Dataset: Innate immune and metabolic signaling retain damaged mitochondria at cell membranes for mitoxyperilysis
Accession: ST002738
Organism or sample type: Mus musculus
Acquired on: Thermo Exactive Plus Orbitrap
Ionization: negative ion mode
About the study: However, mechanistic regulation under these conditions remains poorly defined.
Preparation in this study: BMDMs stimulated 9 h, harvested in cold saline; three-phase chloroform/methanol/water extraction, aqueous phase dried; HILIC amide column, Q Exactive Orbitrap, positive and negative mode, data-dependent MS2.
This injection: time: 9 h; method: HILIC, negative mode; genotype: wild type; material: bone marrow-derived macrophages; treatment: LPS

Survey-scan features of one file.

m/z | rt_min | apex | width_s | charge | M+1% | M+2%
256.2361 | 7.73 | 4.8e4 | 41 | - | - | -
91.0552 | 7.73 | 4.6e4 | 10 | - | - | -
241.9961 | 7.77 | 8.5e5 | 15 | - | - | -
269.1310 | 7.77 | 7.3e5 | 10 | 1 | 16 | -
169.0870 | 7.77 | 3.9e5 | 24 | 1 | 11 | -
242.9944 | 7.77 | 2.8e5 | 15 | 2 | 16 | -
171.1026 | 7.77 | 1.5e5 | 34 | 1 | 14 | -
242.4977 | 7.77 | 1.2e5 | 15 | - | - | -
143.0349 | 7.77 | 9.5e4 | 12 | - | - | -
137.0276 | 7.81 | 1.0e5 | 14 | - | - | -
484.9999 | 7.81 | 4.7e4 | 17 | - | - | -
173.0455 | 7.81 | 4.0e4 | 22 | - | - | -
101.0607 | 7.85 | 2.6e5 | 17 | - | - | -
239.0593 | 7.85 | 1.7e5 | 34 | - | - | -
145.0505 | 7.85 | 1.1e5 | 12 | - | - | -
85.0208 | 7.85 | 8.0e4 | 12 | - | - | -
211.0586 | 7.85 | 8.0e4 | 7 | - | - | -
281.0640 | 7.85 | 7.3e4 | 12 | - | - | -
71.0499 | 7.85 | 7.0e4 | 10 | - | - | -
161.0456 | 7.85 | 6.4e4 | 7 | - | - | -
153.9815 | 7.85 | 5.6e4 | 53 | - | - | -
151.0167 | 7.89 | 4.4e5 | 10 | - | - | -
153.0138 | 7.89 | 1.2e5 | 10 | - | - | -
123.0122 | 7.89 | 1.0e5 | 10 | - | - | -
118.9905 | 7.89 | 8.8e4 | 10 | - | - | -
183.0332 | 7.89 | 8.6e4 | 22 | - | - | -
85.0500 | 7.89 | 8.3e4 | 10 | - | - | -
183.9999 | 7.89 | 7.4e4 | 12 | - | - | -
137.0244 | 7.89 | 7.0e4 | 24 | - | - | -
143.1077 | 7.89 | 6.0e4 | 39 | - | - | -
168.0136 | 7.89 | 5.8e4 | 10 | - | - | -
127.0403 | 7.89 | 5.7e4 | 10 | - | - | -
137.9865 | 7.89 | 5.5e4 | 24 | - | - | -
138.0196 | 7.89 | 5.4e4 | 19 | - | - | -
80.9649 | 7.89 | 4.7e4 | 14 | - | - | -
179.0714 | 7.89 | 4.1e4 | 29 | - | - | -
196.0284 | 7.93 | 2.2e5 | 24 | - | - | -
141.0169 | 7.93 | 1.4e5 | 36 | - | - | -
98.0247 | 7.93 | 6.2e4 | 26 | - | - | -
265.0748 | 7.93 | 5.3e4 | 43 | - | - | -
136.8630 | 7.93 | 4.2e4 | 14 | - | - | -
199.1703 | 7.93 | 4.1e4 | 10 | - | - | -
197.8080 | 7.97 | 1.9e5 | 10 | - | - | -
195.8109 | 7.97 | 1.4e5 | 14 | - | - | -
199.8052 | 7.97 | 9.0e4 | 10 | - | - | -
211.0224 | 7.97 | 6.1e4 | 12 | - | - | -
158.8709 | 7.97 | 5.8e4 | 48 | - | - | -
452.9739 | 7.97 | 4.4e4 | 24 | - | - | -
60.2281 | 7.97 | 4.1e4 | 14 | - | - | -
60.0166 | 8.01 | 6.2e4 | 31 | - | - | -
119.9761 | 8.01 | 4.3e4 | 43 | - | - | -
85.0207 | 8.05 | 2.3e5 | 12 | - | - | -
129.0048 | 8.05 | 1.2e5 | 10 | - | - | -
438.0266 | 8.05 | 1.2e5 | 26 | - | - | -
99.0451 | 8.05 | 1.1e5 | 48 | - | - | -
118.9269 | 8.05 | 1.1e5 | 36 | - | - | -
233.0277 | 8.05 | 8.8e4 | 29 | - | - | -
183.1025 | 8.05 | 7.6e4 | 14 | - | - | -
94.9949 | 8.05 | 7.1e4 | 17 | - | - | -
85.0096 | 8.05 | 6.9e4 | 19 | - | - | -
96.9601 | 8.05 | 6.5e4 | 41 | - | - | -
72.9927 | 8.05 | 6.5e4 | 12 | - | - | -
157.0869 | 8.05 | 5.7e4 | 26 | - | - | -
75.0084 | 8.05 | 5.5e4 | 14 | - | - | -
61.0176 | 8.05 | 5.2e4 | 17 | - | - | -
131.0713 | 8.05 | 5.0e4 | 14 | - | - | -
284.2673 | 8.05 | 4.9e4 | 53 | - | - | -
174.0196 | 8.05 | 4.8e4 | 26 | - | - | -
200.9862 | 8.05 | 4.5e4 | 29 | - | - | -
126.9052 | 8.05 | 4.2e4 | 24 | - | - | -
411.0075 | 8.09 | 4.7e5 | 17 | 1 | 14 | 32
505.0570 | 8.09 | 3.5e5 | 24 | 1 | 22 | -
729.0892 | 8.09 | 2.0e5 | 12 | 1 | 50 | -
114.9341 | 8.09 | 1.2e5 | 55 | - | - | -
125.9291 | 8.09 | 1.1e5 | 19 | - | - | -
79.9569 | 8.09 | 1.1e5 | 29 | - | - | -
137.9404 | 8.09 | 8.6e4 | 34 | - | - | -
375.0307 | 8.09 | 7.9e4 | 26 | - | - | -
248.0797 | 8.09 | 7.8e4 | 14 | - | - | -
527.0387 | 8.09 | 7.5e4 | 10 | - | - | -
79.9560 | 8.09 | 7.5e4 | 10 | - | - | -
447.0786 | 8.09 | 7.4e4 | 10 | - | - | -
78.9857 | 8.09 | 7.4e4 | 24 | - | - | -
352.0411 | 8.09 | 6.2e4 | 24 | - | - | -
824.8681 | 8.09 | 6.0e4 | 10 | - | - | -
327.8714 | 8.09 | 5.8e4 | 14 | - | - | -
165.0193 | 8.09 | 5.4e4 | 34 | - | - | -
68.4707 | 8.09 | 5.2e4 | 12 | - | - | -
199.0069 | 8.09 | 5.0e4 | 24 | - | - | -
88.0038 | 8.09 | 5.0e4 | 34 | - | - | -
341.1970 | 8.09 | 4.7e4 | 36 | - | - | -
177.0324 | 8.13 | 4.4e5 | 12 | - | - | -
173.9947 | 8.13 | 7.6e4 | 10 | - | - | -
213.0555 | 8.13 | 5.8e4 | 14 | - | - | -
117.0442 | 8.13 | 5.2e4 | 19 | - | - | -
169.8340 | 8.13 | 4.9e4 | 10 | - | - | -
226.9501 | 8.13 | 4.5e4 | 19 | - | - | -
129.0565 | 8.17 | 5.8e5 | 10 | - | - | -
773.5377 | 8.17 | 1.1e5 | 17 | - | - | -
135.9453 | 8.17 | 1.0e5 | 17 | - | - | -
775.5536 | 8.17 | 9.7e4 | 12 | - | - | -
747.5204 | 8.21 | 6.3e5 | 12 | 1 | 41 | -
136.9913 | 8.21 | 7.4e4 | 22 | - | - | -
116.9724 | 8.21 | 7.3e4 | 24 | - | - | -
745.5042 | 8.21 | 4.9e4 | 10 | - | - | -
167.8368 | 8.21 | 4.3e4 | 19 | - | - | -
85.0497 | 8.25 | 1.8e5 | 10 | - | - | -
721.5052 | 8.25 | 1.6e5 | 12 | - | - | -
71.0135 | 8.25 | 1.1e5 | 24 | - | - | -
71.0499 | 8.25 | 1.1e5 | 19 | - | - | -
482.2941 | 8.25 | 6.3e4 | 10 | - | - | -
195.8108 | 8.29 | 1.7e5 | 17 | - | - | -
160.0403 | 8.29 | 1.4e5 | 26 | - | - | -
311.1684 | 8.29 | 1.3e5 | 10 | - | - | -
229.9444 | 8.29 | 1.1e5 | 31 | - | - | -
199.8051 | 8.29 | 1.0e5 | 14 | - | - | -
113.0244 | 8.29 | 6.8e4 | 17 | - | - | -
183.0331 | 8.29 | 6.7e4 | 17 | - | - | -
134.0473 | 8.29 | 6.4e4 | 29 | - | - | -
213.9968 | 8.33 | 6.5e5 | 64 | - | - | -
91.6327 | 8.33 | 1.7e5 | 26 | - | - | -
75.8098 | 8.33 | 1.0e5 | 17 | - | - | -
159.0298 | 8.33 | 8.6e4 | 21 | - | - | -
136.8632 | 8.33 | 7.6e4 | 12 | - | - | -
201.1131 | 8.33 | 4.3e4 | 19 | - | - | -
85.0498 | 8.37 | 2.8e5 | 10 | - | - | -
85.0208 | 8.37 | 2.4e5 | 12 | - | - | -
85.0510 | 8.37 | 1.4e5 | 19 | - | - | -
85.0446 | 8.37 | 1.4e5 | 19 | - | - | -
85.0435 | 8.37 | 8.9e4 | 38 | - | - | -
268.9369 | 8.41 | 1.4e5 | 17 | - | - | -
370.2785 | 8.41 | 1.4e5 | 14 | - | - | -
170.9969 | 8.41 | 1.3e5 | 26 | - | - | -
129.0476 | 8.41 | 9.4e4 | 48 | - | - | -
85.0128 | 8.41 | 4.9e4 | 31 | - | - | -
85.0090 | 8.45 | 3.4e5 | 16 | - | - | -
297.0016 | 8.45 | 2.0e5 | 38 | - | - | -
85.0186 | 8.45 | 1.8e5 | 31 | - | - | -
129.0418 | 8.45 | 1.8e5 | 48 | - | - | -
119.9469 | 8.45 | 1.6e5 | 31 | - | - | -
182.4397 | 8.45 | 1.2e5 | 26 | - | - | -
112.1124 | 8.45 | 1.0e5 | 43 | - | - | -
85.0381 | 8.48 | 3.6e5 | 12 | - | - | -
85.0200 | 8.48 | 2.1e5 | 17 | - | - | -
128.9979 | 8.48 | 1.8e5 | 16 | - | - | -
85.0175 | 8.48 | 1.8e5 | 24 | - | - | -
85.0402 | 8.48 | 1.7e5 | 40 | - | - | -
128.9970 | 8.48 | 1.5e5 | 31 | - | - | -
85.0174 | 8.48 | 1.5e5 | 21 | - | - | -
85.0412 | 8.48 | 1.5e5 | 19 | - | - | -
85.0063 | 8.48 | 1.1e5 | 24 | - | - | -
127.8974 | 8.48 | 1.1e5 | 57 | - | - | -
123.0121 | 8.48 | 1.1e5 | 9 | - | - | -
85.0158 | 8.48 | 7.6e4 | 31 | - | - | -
85.0376 | 8.52 | 5.1e5 | 14 | - | - | -
129.0349 | 8.52 | 5.0e5 | 40 | - | - | -
129.0342 | 8.52 | 3.9e5 | 21 | - | - | -
85.0370 | 8.52 | 3.8e5 | 24 | - | - | -
128.9800 | 8.52 | 3.3e5 | 14 | - | - | -
85.0084 | 8.52 | 3.3e5 | 31 | - | - | -
111.0088 | 8.52 | 3.0e5 | 50 | - | - | -
85.0123 | 8.52 | 2.2e5 | 12 | - | - | -
128.9878 | 8.52 | 2.1e5 | 16 | - | - | -
244.9365 | 8.52 | 1.7e5 | 24 | - | - | -
60.2281 | 8.52 | 1.4e5 | 21 | - | - | -
85.1327 | 8.52 | 1.4e5 | 14 | - | - | -
347.7190 | 8.52 | 5.8e4 | 48 | - | - | -
212.9792 | 8.52 | 5.3e4 | 21 | - | - | -
338.9864 | 8.56 | 5.3e5 | 33 | - | - | -
125.9004 | 8.56 | 2.3e5 | 74 | - | - | -
75.8098 | 8.56 | 2.1e5 | 38 | - | - | -
218.6326 | 8.56 | 2.0e5 | 45 | - | - | -
187.0974 | 8.56 | 1.2e5 | 19 | - | - | -
229.9477 | 8.56 | 1.1e5 | 19 | - | - | -
600.2258 | 8.56 | 6.6e4 | 38 | - | - | -
85.0086 | 8.60 | 4.4e5 | 36 | - | - | -
85.0202 | 8.60 | 2.8e5 | 14 | - | - | -
266.9182 | 8.60 | 2.0e5 | 19 | - | - | -
129.0369 | 8.60 | 1.8e5 | 40 | - | - | -
129.0386 | 8.60 | 1.3e5 | 24 | - | - | -
112.1132 | 8.60 | 6.3e4 | 38 | - | - | -
85.0836 | 8.60 | 5.6e4 | 14 | - | - | -
129.0036 | 8.64 | 5.9e5 | 26 | - | - | -
324.9917 | 8.64 | 3.2e5 | 36 | - | - | -
176.0387 | 8.64 | 2.9e5 | 17 | - | - | -
129.0361 | 8.64 | 2.9e5 | 45 | - | - | -
216.9811 | 8.64 | 1.9e5 | 14 | - | - | -
340.9836 | 8.64 | 1.7e5 | 33 | - | - | -
433.0364 | 8.64 | 1.5e5 | 24 | - | - | -
246.9334 | 8.64 | 1.2e5 | 28 | - | - | -
268.9154 | 8.64 | 1.1e5 | 24 | - | - | -
84.9877 | 8.64 | 4.6e4 | 28 | - | - | -
288.0720 | 8.64 | 4.5e4 | 17 | - | - | -
319.0757 | 8.68 | 6.1e5 | 10 | - | - | -
85.0493 | 8.68 | 2.4e5 | 19 | - | - | -
80.9166 | 8.68 | 2.2e5 | 36 | - | - | -
187.9813 | 8.68 | 2.1e5 | 24 | - | - | -
129.0609 | 8.68 | 2.0e5 | 10 | - | - | -
261.0073 | 8.68 | 1.6e5 | 10 | - | - | -
125.0246 | 8.68 | 1.3e5 | 12 | - | - | -
151.0012 | 8.68 | 1.3e5 | 21 | - | - | -
85.0132 | 8.68 | 1.3e5 | 31 | - | - | -
509.2880 | 8.68 | 1.1e5 | 19 | - | - | -
248.0345 | 8.68 | 1.1e5 | 14 | - | - | -
128.9426 | 8.68 | 4.2e4 | 34 | - | - | -
94.9807 | 8.72 | 9.7e5 | 14 | - | - | -
85.0089 | 8.72 | 3.3e5 | 14 | - | - | -
258.1531 | 8.72 | 1.5e5 | 17 | - | - | -
145.0142 | 8.72 | 1.3e5 | 36 | - | - | -
173.9948 | 8.72 | 4.8e4 | 12 | - | - | -
333.0569 | 8.72 | 4.3e4 | 14 | - | - | -
351.1029 | 8.72 | 4.3e4 | 14 | - | - | -
349.1059 | 8.76 | 2.0e5 | 26 | - | - | -
293.1758 | 8.76 | 1.3e5 | 14 | - | - | -
125.9291 | 8.76 | 1.2e5 | 10 | - | - | -
740.5022 | 8.76 | 1.1e5 | 12 | - | - | -
202.1084 | 8.80 | 6.7e5 | 14 | - | - | -
268.8007 | 8.80 | 2.4e5 | 17 | - | - | -
134.0472 | 8.80 | 2.3e5 | 10 | - | - | -
859.5392 | 8.80 | 1.8e5 | 24 | - | - | -
742.5411 | 8.80 | 1.5e5 | 29 | - | - | -
78.9186 | 8.80 | 1.4e5 | 14 | - | - | -
266.8036 | 8.80 | 1.3e5 | 14 | - | - | -
128.9914 | 8.80 | 1.3e5 | 19 | - | - | -
884.5418 | 8.80 | 1.2e5 | 65 | - | - | -
300.0393 | 8.80 | 1.2e5 | 10 | - | - | -
766.5198 | 8.80 | 1.2e5 | 12 | - | - | -
135.9451 | 8.80 | 1.2e5 | 19 | - | - | -
716.5260 | 8.80 | 1.1e5 | 10 | - | - | -
136.9915 | 8.80 | 9.7e4 | 24 | - | - | -
96.9221 | 8.84 | 3.9e5 | 17 | - | - | -
244.1374 | 8.84 | 2.8e5 | 12 | - | - | -
301.1655 | 8.84 | 2.5e5 | 19 | - | - | -
170.0460 | 8.84 | 2.3e5 | 12 | - | - | -
136.8632 | 8.84 | 2.2e5 | 38 | - | - | -
857.5229 | 8.84 | 2.0e5 | 22 | 1 | 61 | -
125.0246 | 8.84 | 1.5e5 | 22 | - | - | -
888.5721 | 8.84 | 9.3e4 | 10 | - | - | -
129.0585 | 8.88 | 2.9e5 | 38 | - | - | -
844.6480 | 8.88 | 2.3e5 | 10 | - | - | -
845.6514 | 8.88 | 2.1e5 | 7 | 1 | 68 | 26
238.0311 | 8.88 | 1.8e5 | 12 | - | - | -
323.1070 | 8.88 | 1.7e5 | 14 | - | - | -
274.0075 | 8.88 | 4.3e4 | 17 | - | - | -
374.1754 | 8.92 | 4.2e5 | 12 | - | - | -
85.0501 | 8.92 | 2.7e5 | 38 | - | - | -
115.0037 | 8.92 | 2.5e5 | 62 | - | - | -
128.9988 | 8.92 | 2.1e5 | 12 | - | - | -
128.9786 | 8.92 | 2.0e5 | 43 | - | - | -
410.1519 | 8.92 | 2.0e5 | 9 | - | - | -
129.0491 | 8.92 | 1.9e5 | 12 | - | - | -
85.0135 | 8.92 | 1.8e5 | 9 | - | - | -
128.9901 | 8.92 | 1.8e5 | 14 | - | - | -
85.0451 | 8.92 | 1.7e5 | 9 | - | - | -
165.0556 | 8.92 | 1.2e5 | 17 | - | - | -
85.0162 | 8.92 | 1.1e5 | 55 | - | - | -
129.2122 | 8.92 | 9.4e4 | 17 | - | - | -
129.0041 | 8.96 | 4.7e5 | 14 | - | - | -
85.0211 | 8.96 | 4.6e5 | 26 | - | - | -
128.9810 | 8.96 | 4.5e5 | 38 | - | - | -
87.0449 | 8.96 | 4.3e5 | 79 | - | - | -
123.9020 | 8.96 | 3.9e5 | 110 | - | - | -
117.9287 | 8.96 | 3.5e5 | 55 | - | - | -
85.0202 | 8.96 | 3.0e5 | 10 | - | - | -
129.0588 | 8.96 | 2.6e5 | 17 | - | - | -
101.0244 | 8.96 | 2.3e5 | 110 | - | - | -
85.0184 | 8.96 | 2.1e5 | 12 | - | - | -
85.0385 | 8.96 | 2.0e5 | 12 | - | - | -
86.0353 | 8.96 | 1.9e5 | 29 | - | - | -
129.0373 | 8.96 | 1.9e5 | 12 | - | - | -
85.0406 | 8.96 | 1.9e5 | 14 | - | - | -
85.0492 | 8.96 | 1.8e5 | 7 | - | - | -
129.0401 | 8.96 | 1.6e5 | 12 | - | - | -
85.0390 | 8.96 | 1.6e5 | 12 | - | - | -
283.2639 | 8.96 | 1.4e5 | 10 | - | - | -
85.0128 | 8.96 | 1.2e5 | 14 | - | - | -
118.0226 | 8.96 | 1.1e5 | 10 | - | - | -
145.0870 | 8.96 | 5.9e4 | 12 | - | - | -
202.0540 | 8.96 | 5.8e4 | 17 | - | - | -
74.0325 | 8.96 | 4.1e4 | 26 | - | - | -
129.0044 | 9.00 | 3.1e5 | 17 | - | - | -
85.0503 | 9.00 | 3.0e5 | 19 | - | - | -
85.0706 | 9.00 | 6.2e4 | 40 | - | - | -
818.6313 | 9.04 | 2.4e5 | 24 | 1 | 49 | -
131.0712 | 9.08 | 3.1e5 | 17 | - | - | -
128.9805 | 9.08 | 2.5e5 | 24 | - | - | -
210.9568 | 9.08 | 2.1e5 | 33 | - | - | -
103.0400 | 9.08 | 1.5e5 | 22 | - | - | -
479.1475 | 9.08 | 1.1e5 | 10 | - | - | -
328.7565 | 9.08 | 8.2e4 | 12 | - | - | -
762.5683 | 9.08 | 8.1e4 | 10 | - | - | -
121.9440 | 9.08 | 7.6e4 | 41 | - | - | -
271.9552 | 9.08 | 5.3e4 | 10 | - | - | -
199.8049 | 9.12 | 9.2e5 | 14 | - | - | -
160.8420 | 9.12 | 6.2e5 | 14 | - | - | -
162.8390 | 9.12 | 5.3e5 | 12 | - | - | -
152.8836 | 9.12 | 3.7e5 | 17 | - | - | -
268.8006 | 9.12 | 2.9e5 | 17 | - | - | -
270.7977 | 9.12 | 2.4e5 | 17 | - | - | -
291.8575 | 9.12 | 2.3e5 | 24 | - | - | -
201.8021 | 9.12 | 2.3e5 | 14 | - | - | -
119.9469 | 9.12 | 2.2e5 | 17 | - | - | -
266.8034 | 9.12 | 1.9e5 | 14 | - | - | -
210.8421 | 9.12 | 1.9e5 | 19 | - | - | -
410.1524 | 9.12 | 1.8e5 | 12 | - | - | -
164.8360 | 9.12 | 1.7e5 | 12 | - | - | -
253.8841 | 9.12 | 1.5e5 | 34 | - | - | -
208.8451 | 9.12 | 1.4e5 | 22 | - | - | -
154.8807 | 9.12 | 1.2e5 | 19 | - | - | -
326.8742 | 9.12 | 8.7e4 | 24 | - | - | -
740.5022 | 9.12 | 8.7e4 | 7 | - | - | -
293.8549 | 9.12 | 7.1e4 | 17 | - | - | -
193.8155 | 9.12 | 6.9e4 | 26 | - | - | -
153.8686 | 9.12 | 6.3e4 | 10 | - | - | -
196.0283 | 9.12 | 6.2e4 | 14 | - | - | -
271.0405 | 9.12 | 5.7e4 | 12 | - | - | -
150.8866 | 9.16 | 4.0e5 | 17 | - | - | -
166.0178 | 9.16 | 3.6e5 | 17 | - | - | -
219.8551 | 9.16 | 2.8e5 | 17 | - | - | -
221.8522 | 9.16 | 2.5e5 | 14 | - | - | -
289.8606 | 9.16 | 1.9e5 | 14 | - | - | -
138.0561 | 9.16 | 1.8e5 | 22 | - | - | -
278.0627 | 9.16 | 1.5e5 | 14 | - | - | -
255.8810 | 9.16 | 1.1e5 | 26 | - | - | -
202.0277 | 9.16 | 1.1e5 | 12 | - | - | -
716.5262 | 9.16 | 1.0e5 | 19 | 1 | 34 | -
293.0545 | 9.16 | 9.1e4 | 14 | - | - | -
406.1986 | 9.16 | 8.2e4 | 10 | - | - | -
412.1490 | 9.16 | 8.2e4 | 10 | - | - | -
212.8393 | 9.16 | 7.8e4 | 14 | - | - | -
125.9291 | 9.16 | 7.0e4 | 22 | - | - | -
141.9237 | 9.16 | 6.9e4 | 29 | - | - | -
108.9019 | 9.16 | 6.6e4 | 22 | - | - | -
360.9685 | 9.16 | 5.5e4 | 29 | - | - | -
342.0780 | 9.16 | 4.8e4 | 10 | - | - | -
96.9221 | 9.20 | 7.7e5 | 14 | - | - | -
166.0509 | 9.20 | 6.7e5 | 26 | - | - | -
220.0648 | 9.20 | 5.8e5 | 12 | - | - | -
279.0565 | 9.20 | 3.8e5 | 17 | - | - | -
321.0913 | 9.20 | 2.8e5 | 10 | - | - | -
398.1041 | 9.20 | 1.0e5 | 12 | - | - | -
223.8493 | 9.20 | 9.1e4 | 12 | - | - | -
237.0913 | 9.20 | 7.1e4 | 17 | - | - | -
230.9498 | 9.20 | 7.0e4 | 17 | - | - | -
272.7948 | 9.20 | 6.7e4 | 36 | - | - | -
442.1750 | 9.20 | 6.4e4 | 22 | - | - | -
74.0244 | 9.20 | 6.2e4 | 12 | - | - | -
700.5311 | 9.20 | 6.1e4 | 19 | - | - | -
794.5507 | 9.20 | 5.8e4 | 10 | - | - | -
300.0674 | 9.20 | 5.3e4 | 12 | - | - | -
773.5374 | 9.20 | 4.4e4 | 24 | - | - | -
369.0682 | 9.24 | 1.0e6 | 10 | 1 | 12 | 30
275.1034 | 9.24 | 1.8e5 | 17 | - | - | -
228.0432 | 9.24 | 1.3e5 | 12 | - | - | -
74.0065 | 9.24 | 1.2e5 | 10 | - | - | -
174.9872 | 9.24 | 8.9e4 | 12 | - | - | -
247.1183 | 9.24 | 8.4e4 | 12 | - | - | -
270.0074 | 9.24 | 5.2e4 | 17 | - | - | -
232.9468 | 9.24 | 4.9e4 | 17 | - | - | -
450.2066 | 9.28 | 1.6e5 | 7 | - | - | -
244.9363 | 9.28 | 1.4e5 | 36 | - | - | -
91.6328 | 9.28 | 1.1e5 | 12 | - | - | -
132.0271 | 9.28 | 1.0e5 | 34 | - | - | -
619.2905 | 9.28 | 9.3e4 | 12 | - | - | -
299.0383 | 9.28 | 7.5e4 | 14 | - | - | -
259.9621 | 9.28 | 7.0e4 | 26 | - | - | -
123.0122 | 9.28 | 4.2e4 | 14 | - | - | -
269.0277 | 9.28 | 4.1e4 | 22 | - | - | -
129.0035 | 9.32 | 4.4e5 | 10 | - | - | -
85.0374 | 9.32 | 3.6e5 | 22 | - | - | -
201.1132 | 9.32 | 2.6e5 | 17 | - | - | -
85.0087 | 9.32 | 2.5e5 | 22 | - | - | -
433.0365 | 9.32 | 2.5e5 | 12 | - | - | -
485.0998 | 9.32 | 2.3e5 | 12 | - | - | -
391.0503 | 9.32 | 1.6e5 | 12 | - | - | -
136.8631 | 9.32 | 1.6e5 | 10 | - | - | -
85.0137 | 9.32 | 1.3e5 | 14 | - | - | -
88.0038 | 9.32 | 1.2e5 | 12 | - | - | -
128.9899 | 9.32 | 1.2e5 | 17 | - | - | -
211.0225 | 9.32 | 1.2e5 | 7 | - | - | -
597.3050 | 9.32 | 1.1e5 | 65 | - | - | -
85.0461 | 9.32 | 1.0e5 | 22 | - | - | -
85.0410 | 9.32 | 1.0e5 | 19 | - | - | -
396.0873 | 9.32 | 9.8e4 | 12 | - | - | -
75.8098 | 9.32 | 9.6e4 | 19 | - | - | -
96.9600 | 9.32 | 9.1e4 | 10 | - | - | -
129.0502 | 9.32 | 8.4e4 | 14 | - | - | -
168.9893 | 9.32 | 8.0e4 | 62 | - | - | -
85.0452 | 9.32 | 7.7e4 | 29 | - | - | -
129.0615 | 9.32 | 6.1e4 | 24 | - | - | -
301.1209 | 9.36 | 4.2e5 | 79 | - | - | -
303.0096 | 9.36 | 4.2e5 | 14 | - | - | -
324.9917 | 9.36 | 3.8e5 | 29 | - | - | -
293.0964 | 9.36 | 1.9e5 | 10 | - | - | -
340.9836 | 9.36 | 1.9e5 | 17 | - | - | -
266.9182 | 9.36 | 1.9e5 | 19 | - | - | -
187.0975 | 9.36 | 1.7e5 | 41 | - | - | -
116.9725 | 9.36 | 1.4e5 | 19 | - | - | -
283.0434 | 9.36 | 1.2e5 | 14 | - | - | -
151.0011 | 9.36 | 1.1e5 | 17 | - | - | -
